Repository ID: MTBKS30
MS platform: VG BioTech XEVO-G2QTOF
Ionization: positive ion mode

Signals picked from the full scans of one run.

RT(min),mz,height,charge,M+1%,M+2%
5.02,646.265,4.1e2,-,-,-
5.02,663.241,2.2e2,-,-,-
5.02,197.110,1.4e2,-,-,-
5.04,416.355,3.5e2,-,-,-
5.04,359.283,2.1e2,-,-,-
5.04,581.213,2.0e2,-,-,-
5.04,147.117,1.4e2,-,-,-
5.04,643.248,1.4e2,-,-,-
5.04,121.103,1.2e2,-,-,-
5.06,339.254,4.3e2,-,-,-
5.06,439.182,1.9e2,-,-,-
5.06,666.168,1.4e2,-,-,-
5.09,648.290,3.7e2,-,-,-
5.09,648.269,3.5e2,-,-,-
5.09,192.150,3.1e2,-,-,-
5.09,497.216,2.9e2,-,-,-
5.09,155.105,2.0e2,-,-,-
5.09,235.171,1.8e2,-,-,-
5.11,650.218,1.4e2,-,-,-
5.13,563.201,3.8e2,-,-,-
5.15,590.153,1.6e2,-,-,-
5.15,165.128,1.3e2,-,-,-
5.17,158.959,4.3e2,-,-,-
5.17,818.290,4.1e2,-,-,-
5.17,207.138,1.5e2,-,-,-
5.22,449.104,4.8e2,-,-,-
5.22,663.118,4.0e2,-,-,-
5.22,648.227,3.7e2,-,-,-
5.22,341.267,3.0e2,-,-,-
5.22,706.218,2.8e2,1,61,-
5.22,463.183,1.7e2,-,-,-
5.22,497.208,1.3e2,-,-,-
5.23,323.263,4.8e2,-,-,-
5.23,301.214,2.5e2,-,-,-
5.23,321.245,2.3e2,-,-,-
5.23,275.203,1.3e2,-,-,-
5.25,579.191,3.3e2,-,-,-
5.25,449.195,2.7e2,-,-,-
5.25,207.063,1.9e2,-,-,-
5.25,319.225,1.7e2,-,-,-
